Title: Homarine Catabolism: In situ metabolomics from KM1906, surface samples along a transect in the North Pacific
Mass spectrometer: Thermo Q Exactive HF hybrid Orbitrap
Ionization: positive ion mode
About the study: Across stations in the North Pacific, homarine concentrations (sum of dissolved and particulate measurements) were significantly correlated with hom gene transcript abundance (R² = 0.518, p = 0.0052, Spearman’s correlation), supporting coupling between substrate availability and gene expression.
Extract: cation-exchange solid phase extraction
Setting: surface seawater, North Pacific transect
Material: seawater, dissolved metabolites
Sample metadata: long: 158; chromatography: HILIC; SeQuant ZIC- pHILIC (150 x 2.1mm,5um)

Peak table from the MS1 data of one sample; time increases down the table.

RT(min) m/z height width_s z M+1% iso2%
10.51 134.097 1.8e4 7 - - -
10.51 84.081 1.7e4 16 - - -
10.51 115.051 1.7e4 49 - - -
10.51 222.950 1.7e4 67 - - -
10.51 164.971 1.6e4 28 - - -
10.52 97.040 8.2e4 19 - - -
10.52 96.056 7.3e4 12 - - -
10.52 96.045 6.9e4 30 - - -
10.52 236.073 6.3e4 329 - - -
10.52 141.955 6.1e4 21 - - -
10.52 69.045 4.3e4 17 - - -
10.52 84.056 3.4e4 15 - - -
10.52 123.056 3.4e4 22 - - -
10.52 106.066 2.3e4 19 - - -
10.52 148.112 2.2e4 52 - - -
10.52 378.906 1.7e4 10 - - -
10.52 124.041 1.7e4 35 - - -
10.52 182.981 1.5e4 8 - - -
10.54 85.052 5.9e4 14 - - -
10.54 120.066 3.6e4 21 - - -
10.54 174.088 1.7e4 22 - - -
10.54 191.128 1.7e4 13 - - -
10.56 86.097 3.1e4 18 - - -
10.56 105.070 1.8e4 10 - - -
10.56 274.910 1.8e4 34 - - -
10.56 188.128 1.6e4 16 - - -
10.59 240.065 2.7e4 10 - - -
10.59 380.859 2.3e4 54 - - -
10.59 70.041 2.2e4 17 - - -
10.59 186.185 1.8e4 61 - - -
10.59 106.052 1.7e4 24 - - -
10.59 212.212 1.6e4 26 - - -
10.60 267.003 6.6e4 14 - - -
10.60 223.038 4.2e4 18 - - -
10.60 117.103 1.9e4 61 - - -
10.60 261.144 1.6e4 6 - - -
10.60 160.023 1.6e4 62 - - -
10.62 176.092 5.8e4 32 - - -
10.62 181.011 5.3e4 16 - - -
10.62 71.050 1.8e4 17 - - -
10.62 343.154 1.6e4 9 - - -
10.62 129.957 1.5e4 36 - - -
10.62 227.560 1.5e4 14 - - -
10.63 245.021 5.5e4 13 - - -
10.63 210.930 2.0e4 54 - - -
10.63 100.040 1.7e4 49 - - -
10.63 165.068 1.6e4 44 - - -
10.65 77.039 2.6e4 126 - - -
10.65 202.934 1.8e4 8 - - -
10.65 238.108 1.6e4 9 - - -
10.65 246.099 1.6e4 23 - - -
10.68 304.900 1.8e4 46 - - -
10.68 291.994 1.7e4 19 - - -
10.68 314.147 1.6e4 26 - - -
10.68 158.118 1.6e4 25 - - -
10.70 169.022 1.8e4 12 - - -
10.70 193.134 1.5e4 50 - - -
10.73 314.887 1.7e4 32 - - -
10.74 110.060 1.9e4 104 - - -
10.74 122.072 1.9e4 42 - - -
10.74 219.936 1.6e4 32 - - -
10.74 147.081 1.6e4 14 - - -
10.76 252.144 6.8e4 19 - - -
10.76 279.903 4.4e4 162 - - -
10.76 374.854 1.9e4 15 - - -
10.76 178.123 1.9e4 56 - - -
10.76 369.135 1.8e4 25 - - -
10.76 106.052 1.6e4 25 - - -
10.77 107.967 4.0e4 107 - - -
10.77 340.866 2.0e4 17 - - -
10.77 175.108 1.9e4 17 - - -
10.77 230.078 1.7e4 15 - - -
10.77 131.082 1.7e4 25 - - -
10.77 191.128 1.6e4 15 - - -
10.77 125.096 1.6e4 10 - - -
10.77 230.175 1.5e4 7 - - -
10.79 438.830 2.9e4 70 - - -
10.79 360.852 2.3e4 136 - - -
10.79 296.918 1.7e4 10 - - -
10.79 210.076 1.6e4 19 - - -
10.81 452.882 1.8e4 23 - - -
10.81 159.065 1.6e4 19 - - -
10.82 381.298 2.2e4 45 - - -
10.82 112.095 1.7e4 8 - - -
10.82 120.973 1.7e4 11 - - -
10.82 249.962 1.7e4 42 - - -
10.82 122.547 1.6e4 9 - - -
10.82 202.108 1.5e4 9 - - -
10.84 189.087 2.6e4 18 - - -
10.84 136.062 1.8e4 38 - - -
10.84 151.097 1.7e4 25 - - -
10.85 197.056 1.6e4 12 - - -
10.87 473.898 1.9e4 54 - - -
10.87 209.013 1.6e4 39 - - -
10.87 166.980 1.6e4 10 - - -
10.88 164.982 2.1e4 135 - - -
10.90 140.037 1.8e4 46 - - -
10.90 366.109 1.7e4 28 - - -
10.90 318.896 1.7e4 13 - - -
10.93 156.077 5.5e4 32 - - -
